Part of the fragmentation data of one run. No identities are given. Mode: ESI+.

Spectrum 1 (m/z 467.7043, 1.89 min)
BIG PEAKS, > 30 %: 458.688 459.186
MID-SIZE PEAKS, 5–30 %: 114.038 140.071 160.049 161.051 162.042 176.069 176.094 186.087 189.072 204.103 231.144 238.103 246.118 247.117 263.141 264.140 269.111 379.170 379.673 383.189 390.157 407.192 425.197 459.697
SMALL PEAKS, ≤ 5 %: 168.081 335.115

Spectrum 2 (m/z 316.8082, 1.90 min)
BIG PEAKS, > 30 %: 110.060 114.039 122.023 149.064 160.044 186.086 204.102 212.907 216.127 217.067 221.128 235.002 246.122 253.985 263.116 263.147 285.141 299.017 315.113
MID-SIZE PEAKS, 5–30 %: 115.037 281.159

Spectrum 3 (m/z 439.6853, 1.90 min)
BIG PEAKS, > 30 %: 162.077
MID-SIZE PEAKS, 5–30 %: 85.028 127.037 132.065 144.073 163.086 181.040 185.071 186.082 205.067 221.122 231.104 234.865 236.121 247.101 248.991 276.129 295.094 373.037 375.167 391.166 396.177 409.145 409.190 428.089 430.674 431.190 437.200

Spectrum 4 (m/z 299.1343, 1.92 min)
BIG PEAKS, > 30 %: 160.045 246.122 263.145
MID-SIZE PEAKS, 5–30 %: 91.054 99.046 114.039 117.075 123.120 131.074 132.080 143.086 148.042 158.076 161.039 162.037 163.046 168.081 173.947 176.049 202.032 204.104 220.112 221.131 222.121 229.089 235.012 245.131 261.121

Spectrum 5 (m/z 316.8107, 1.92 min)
BIG PEAKS, > 30 %: 160.042 176.092 221.121 263.150 264.153
MID-SIZE PEAKS, 5–30 %: 85.031 110.061 114.034 149.066 161.050 200.091 203.115 210.122 216.126 220.111 246.126 263.101 283.029 290.964 294.044 300.190 308.126 315.176
SMALL PEAKS, ≤ 5 %: 185.105

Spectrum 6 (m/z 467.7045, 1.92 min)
BIG PEAKS, > 30 %: 160.042 263.149 458.692
MID-SIZE PEAKS, 5–30 %: 114.043 158.081 161.045 176.090 185.101 189.064 203.122 217.068 219.071 221.122 246.117 247.123 251.082 264.149 278.106 302.029 351.152 379.182 407.189 425.194 459.188 459.691
SMALL PEAKS, ≤ 5 %: 221.042 245.134 419.696

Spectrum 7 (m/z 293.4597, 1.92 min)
BIG PEAKS, > 30 %: 91.053 144.067 160.040 162.075 176.098 204.100 247.101 248.103
MID-SIZE PEAKS, 5–30 %: 99.047 101.029 110.062 145.048 172.062 178.923 194.081 218.030 220.040 221.848 225.023 230.993 257.164 264.015 274.117 286.329
SMALL PEAKS, ≤ 5 %: 160.127

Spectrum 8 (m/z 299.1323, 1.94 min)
BIG PEAKS, > 30 %: 114.038 160.044 186.090 246.122 263.148
MID-SIZE PEAKS, 5–30 %: 88.079 115.044 148.073 150.062 161.051 162.054 174.083 176.082 201.016 203.122 204.037 204.096 217.058 220.109 221.127 228.108 229.089 245.137 257.241 264.154 268.102 286.122 288.126

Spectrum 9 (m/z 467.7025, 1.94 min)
BIG PEAKS, > 30 %: 263.148 407.196 458.692 459.190
MID-SIZE PEAKS, 5–30 %: 122.063 140.070 158.082 160.047 176.093 186.089 204.101 217.062 220.046 246.121 247.115 264.152 379.175 390.155 408.194 419.704 459.690 460.190
SMALL PEAKS, ≤ 5 %: 120.086 202.039 206.083 222.145 229.091 335.110

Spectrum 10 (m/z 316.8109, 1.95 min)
BIG PEAKS, > 30 %: 86.039 91.054 107.051 115.038 160.041 176.090 186.086 204.100 246.117 263.144 273.143
MID-SIZE PEAKS, 5–30 %: 114.034 163.047 176.059 185.093 190.113 203.125 216.127 218.100 219.019 220.036 221.126 294.036 305.313 308.140 311.328 315.187
SMALL PEAKS, ≤ 5 %: 88.088

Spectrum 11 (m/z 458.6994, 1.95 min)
BIG PEAKS, > 30 %: 160.048 194.081 246.128 263.147
MID-SIZE PEAKS, 5–30 %: 97.996 112.079 117.009 139.085 140.077 176.093 202.035 208.098 220.039 228.110 264.143 280.124 313.206 319.035 330.094 369.173 390.166 394.163 407.193 409.192 420.205
SMALL PEAKS, ≤ 5 %: 412.505

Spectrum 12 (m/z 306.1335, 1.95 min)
BIG PEAKS, > 30 %: 99.045 111.070 160.042 176.097 203.084 204.111 217.055 220.050 229.104 247.109 262.132 263.147
MID-SIZE PEAKS, 5–30 %: 154.025 162.041 183.068 238.831 249.299 288.133

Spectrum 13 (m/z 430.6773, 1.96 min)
BIG PEAKS, > 30 %: 162.075 163.082 247.102
MID-SIZE PEAKS, 5–30 %: 109.104 144.064 162.100 164.082 187.029 203.088 204.099 229.113 230.087 232.122 263.146 271.030 274.067 290.120 297.165 370.310 376.149 396.182 397.190 403.169
SMALL PEAKS, ≤ 5 %: 201.133

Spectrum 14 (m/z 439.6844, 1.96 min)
BIG PEAKS, > 30 %: 162.076
MID-SIZE PEAKS, 5–30 %: 87.072 90.057 96.047 126.053 144.064 152.988 161.857 163.085 176.092 204.097 210.105 221.123 247.104 248.113 254.908 263.146 296.086 324.137 335.123 391.143 396.168 396.194 409.146 421.664 430.670 431.177 439.686

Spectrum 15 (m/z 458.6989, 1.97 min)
BIG PEAKS, > 30 %: 99.066 122.058 160.040 161.042 162.038 179.106 204.101 217.071 221.123 222.035 233.001 263.142 263.156 264.145 299.128 333.146 379.165 379.670 391.153 394.270 407.190 451.687
MID-SIZE PEAKS, 5–30 %: 144.062 222.115 246.119 261.169 336.115 390.153

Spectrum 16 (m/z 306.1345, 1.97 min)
BIG PEAKS, > 30 %: 160.042 263.150
MID-SIZE PEAKS, 5–30 %: 76.001 86.058 91.052 97.056 102.073 120.009 142.032 148.074 160.011 167.116 201.045 217.060 218.065 220.049 221.120 234.864 246.122 248.081 270.124 271.148 283.018 289.137 290.800 291.926 299.135 304.176

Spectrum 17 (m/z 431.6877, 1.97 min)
BIG PEAKS, > 30 %: 144.065 162.077 247.109
MID-SIZE PEAKS, 5–30 %: 84.046 85.028 138.058 152.031 164.086 176.095 179.100 186.087 189.085 204.079 205.108 221.123 222.126 245.129 247.070 248.106 264.127 284.191 335.099 351.140 356.187 393.162 396.200 401.969 429.313

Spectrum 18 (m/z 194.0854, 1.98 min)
BIG PEAKS, > 30 %: 91.060 194.085
MID-SIZE PEAKS, 5–30 %: 175.103

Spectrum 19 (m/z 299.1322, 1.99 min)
BIG PEAKS, > 30 %: 160.044 263.146
MID-SIZE PEAKS, 5–30 %: 114.039 161.047 204.097 220.112 221.125 246.121
SMALL PEAKS, ≤ 5 %: 91.056 104.052 120.081 140.082 144.065 162.038 168.074 176.072 185.103 186.089 203.116 220.051 228.107 229.091 245.140 247.119 264.150 283.170 286.113 287.119

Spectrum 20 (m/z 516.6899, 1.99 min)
BIG PEAKS, > 30 %: 220.045 263.149 407.195 458.685 459.188 459.702 460.189
MID-SIZE PEAKS, 5–30 %: 166.056 170.047 177.099 193.107 218.079 219.058 229.091 240.122 246.121 249.102 265.155 309.136 317.102 320.147 330.977 388.160 400.957 408.202 425.206 458.725 469.200

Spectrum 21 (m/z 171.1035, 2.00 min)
BIG PEAKS, > 30 %: 107.950 171.105
MID-SIZE PEAKS, 5–30 %: 148.000 152.071 153.092

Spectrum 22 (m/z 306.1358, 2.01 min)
BIG PEAKS, > 30 %: 160.044 263.146
MID-SIZE PEAKS, 5–30 %: 86.060 91.056 92.063 98.063 99.043 114.039 122.061 140.072 142.032 158.081 159.086 161.048 176.070 176.092 179.100 204.097 217.064 221.127 229.087 239.118 246.118 264.146 301.111
SMALL PEAKS, ≤ 5 %: 110.061 115.074 220.042

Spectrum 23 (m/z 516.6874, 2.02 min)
BIG PEAKS, > 30 %: 246.127 263.144 407.194 458.689 459.187 459.700
MID-SIZE PEAKS, 5–30 %: 110.066 138.052 140.075 160.045 176.086 187.071 203.092 204.099 216.955 217.065 218.064 220.043 245.134 247.130 303.128 304.122 323.001 373.133 408.196 460.197 467.695 468.202

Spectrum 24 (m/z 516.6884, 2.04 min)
BIG PEAKS, > 30 %: 204.099 221.123 263.149 407.196 458.689 459.197 459.691
MID-SIZE PEAKS, 5–30 %: 158.081 160.047 167.091 186.094 188.086 193.002 220.041 249.108 264.151 277.120 288.135 312.047 317.099 320.130 331.127 346.856 379.679 468.196 469.213 487.974 497.270

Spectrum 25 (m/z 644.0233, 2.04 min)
BIG PEAKS, > 30 %: 459.198 644.019
MID-SIZE PEAKS, 5–30 %: 142.945 157.095 160.042 202.957 232.027 263.145 274.038 279.107 301.177 345.211 349.788 351.966 362.003 367.970 545.145 547.050 563.042 601.296
SMALL PEAKS, ≤ 5 %: 352.883 576.711

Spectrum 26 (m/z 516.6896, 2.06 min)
BIG PEAKS, > 30 %: 263.146 407.192 458.691 459.193
MID-SIZE PEAKS, 5–30 %: 112.090 173.094 185.070 203.085 204.090 209.015 217.066 221.123 246.119 248.083 284.082 301.115 348.156 353.040 374.936 390.153 408.144 408.183 425.207 459.687 459.724 483.658 492.959 510.213

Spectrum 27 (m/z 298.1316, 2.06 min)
BIG PEAKS, > 30 %: 99.043 160.045 179.103 204.100 217.065 221.129 247.098 249.776 283.177 288.113
MID-SIZE PEAKS, 5–30 %: 85.030 98.058 101.059 114.036 115.042 143.019 154.040 162.080 163.083 166.057 171.113 182.094 220.038 222.130 251.154 256.028 263.241 283.258

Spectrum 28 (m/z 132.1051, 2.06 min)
BIG PEAKS, > 30 %: 86.096 132.101
MID-SIZE PEAKS, 5–30 %: 87.097 113.964 115.965

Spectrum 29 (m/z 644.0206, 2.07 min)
BIG PEAKS, > 30 %: 245.072 251.101 605.234 605.743 606.234
MID-SIZE PEAKS, 5–30 %: 113.109 127.042 169.064 206.074 218.088 247.075 262.084 276.107 290.121 293.116 335.133 387.187 403.165 415.114 434.071 444.771 445.120 486.150 544.269 569.617 604.463 630.295 631.290

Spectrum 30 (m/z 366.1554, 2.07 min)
BIG PEAKS, > 30 %: 87.011 122.060 160.044 246.123 263.156
MID-SIZE PEAKS, 5–30 %: 114.040 119.148 162.034 171.101 176.091 179.092 186.087 194.095 217.073 227.125 263.190 301.149 302.008 316.115 320.124 326.019 334.156 338.022

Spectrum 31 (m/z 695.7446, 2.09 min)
BIG PEAKS, > 30 %: 655.755 656.266
MID-SIZE PEAKS, 5–30 %: 136.074 172.088 181.053 217.076 221.127 251.099 284.071 289.939 291.871 302.103 362.130 382.048 394.135 416.154 502.223 506.095 521.775 555.219 595.215 598.717 622.030 623.024 656.652 656.751 657.248 687.320

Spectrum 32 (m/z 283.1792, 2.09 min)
BIG PEAKS, > 30 %: 89.050 283.178
MID-SIZE PEAKS, 5–30 %: 97.102 195.124 247.014 247.129 267.263 281.132
SMALL PEAKS, ≤ 5 %: 177.114

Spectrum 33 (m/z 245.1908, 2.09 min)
BIG PEAKS, > 30 %: 86.098
MID-SIZE PEAKS, 5–30 %: 227.184 229.143

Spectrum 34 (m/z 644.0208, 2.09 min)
BIG PEAKS, > 30 %: 644.012
MID-SIZE PEAKS, 5–30 %: 188.077 247.141 252.103 264.152 304.132 387.200 393.149 393.980 430.684 434.085 447.187 458.191 458.686 479.996 484.994 485.847 534.652 570.166 605.243 605.745 637.276 641.002
SMALL PEAKS, ≤ 5 %: 246.122 251.107 300.834 500.840 599.276

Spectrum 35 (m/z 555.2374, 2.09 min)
BIG PEAKS, > 30 %: 458.699 538.643
MID-SIZE PEAKS, 5–30 %: 162.079 173.084 189.070 203.113 217.083 218.016 228.097 234.010 246.122 263.144 267.104 328.026 339.947 341.073 342.952 361.880 361.952 407.198 416.886 439.223

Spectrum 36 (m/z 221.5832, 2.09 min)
BIG PEAKS, > 30 %: 130.050 148.052 151.069 176.054 177.061
MID-SIZE PEAKS, 5–30 %: 93.038 102.058 108.054 166.126 185.113 189.063 210.990

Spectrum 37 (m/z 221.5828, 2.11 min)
BIG PEAKS, > 30 %: 148.052
MID-SIZE PEAKS, 5–30 %: 84.042 84.055 106.044 108.060 119.036 120.046 121.050 130.048 133.084 137.098 149.051 157.064 159.083 166.177 176.057 177.068 203.049 203.108
SMALL PEAKS, ≤ 5 %: 187.982 203.127

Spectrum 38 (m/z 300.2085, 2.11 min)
BIG PEAKS, > 30 %: 160.045 176.093 247.113 263.154 283.170
MID-SIZE PEAKS, 5–30 %: 99.070 101.067 114.038 158.086 159.001 160.066 161.045 162.077 217.040 220.114 221.130 246.119 248.112 264.154 284.185 285.178 290.008 298.144
SMALL PEAKS, ≤ 5 %: 99.046 133.077 283.257

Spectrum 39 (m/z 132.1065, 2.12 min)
BIG PEAKS, > 30 %: 86.099 132.103
MID-SIZE PEAKS, 5–30 %: 82.055 87.101 97.067 112.022 113.969 115.076

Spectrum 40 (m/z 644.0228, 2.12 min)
BIG PEAKS, > 30 %: 189.047 221.125 249.119 263.153 275.115 354.088 359.096 373.201 409.109 439.956 455.089 458.727 464.164 467.691 486.144 504.132 564.224 564.655 565.236 597.236 625.309 642.007

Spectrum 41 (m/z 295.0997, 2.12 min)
BIG PEAKS, > 30 %: 295.098
MID-SIZE PEAKS, 5–30 %: 84.044 91.092 99.048 126.052 149.095 176.058 202.095 229.987 249.080 276.146

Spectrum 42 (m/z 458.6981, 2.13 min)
BIG PEAKS, > 30 %: 160.046 263.145 407.187
MID-SIZE PEAKS, 5–30 %: 128.059 174.090 176.095 177.092 186.094 199.081 202.105 203.084 204.094 217.072 220.038 221.125 222.143 246.122 258.096 260.121 274.122 276.932 289.097 295.097 313.101 317.097 379.160 407.687 421.680

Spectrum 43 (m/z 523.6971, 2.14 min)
BIG PEAKS, > 30 %: 458.692 459.188
MID-SIZE PEAKS, 5–30 %: 132.099 140.073 158.082 186.091 205.044 205.101 217.068 220.047 221.122 248.126 259.080 263.146 266.101 272.175 289.075 295.089 395.171 407.170 408.173 421.171 439.120 460.197 463.088 474.709 475.709 506.215

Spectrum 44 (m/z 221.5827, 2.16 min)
BIG PEAKS, > 30 %: 148.052 176.060
MID-SIZE PEAKS, 5–30 %: 95.077 104.047 115.003 119.040 120.044 130.052 177.064 200.976
SMALL PEAKS, ≤ 5 %: 148.960 178.064 186.067

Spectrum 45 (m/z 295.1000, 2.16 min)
BIG PEAKS, > 30 %: 91.057 92.051 98.061 120.047 120.082 126.056 145.051 160.043 175.120 176.894 177.972 202.116 211.094 222.092 222.119 279.151 284.180
MID-SIZE PEAKS, 5–30 %: 293.142

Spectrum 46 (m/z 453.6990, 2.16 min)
BIG PEAKS, > 30 %: 176.092 396.189
MID-SIZE PEAKS, 5–30 %: 103.039 108.045 160.086 188.998 202.026 211.153 247.111 249.120 303.139 305.135 352.365 372.669 392.004 396.135 422.202 453.702
SMALL PEAKS, ≤ 5 %: 160.060 264.138 438.431 439.934

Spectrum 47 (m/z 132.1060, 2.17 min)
BIG PEAKS, > 30 %: 86.100 132.103
MID-SIZE PEAKS, 5–30 %: 109.018 114.968 126.967

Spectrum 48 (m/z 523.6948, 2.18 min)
BIG PEAKS, > 30 %: 176.098 263.147 439.211 458.689 459.193 474.697
MID-SIZE PEAKS, 5–30 %: 141.079 167.056 169.074 189.087 220.039 246.128 252.050 263.012 264.146 268.038 321.050 331.149 335.110 379.935 390.164 421.945 425.135 436.683 475.213 495.189 508.506 516.243

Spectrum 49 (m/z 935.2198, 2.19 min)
BIG PEAKS, > 30 %: 160.042 246.119 263.149 396.196 439.203 441.192 458.692 459.181 474.718 475.206 582.277 824.865 916.378
MID-SIZE PEAKS, 5–30 %: 218.057 238.112 244.114 302.124 390.169 408.190 459.699 564.232 578.058 597.265 612.018 636.221 689.949 757.344 784.353

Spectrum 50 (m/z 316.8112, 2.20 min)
BIG PEAKS, > 30 %: 160.044 263.147
MID-SIZE PEAKS, 5–30 %: 91.056 99.046 110.062 114.038 115.040 122.061 140.071 158.082 161.049 176.092 204.100 217.066 220.043 221.124 246.122 264.149 306.131 316.806
SMALL PEAKS, ≤ 5 %: 86.061 98.062 112.075 116.070 130.088 162.043 177.092 203.081

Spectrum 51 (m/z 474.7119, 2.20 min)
BIG PEAKS, > 30 %: 160.044 246.116 263.146 458.689
MID-SIZE PEAKS, 5–30 %: 162.040 174.073 176.074 204.096 218.071 220.045 220.072 221.126 257.135 264.146 287.152 320.135 335.113 351.151 365.170 395.176 407.192 438.197 439.213 459.187 459.704 460.194 465.703 474.705

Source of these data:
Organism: Homo sapiens
MS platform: maXis
Study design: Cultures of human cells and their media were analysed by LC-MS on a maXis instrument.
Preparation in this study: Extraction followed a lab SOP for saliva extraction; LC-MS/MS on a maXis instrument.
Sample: method: maXis; material: cell culture
Project: Human cell cultures
Repository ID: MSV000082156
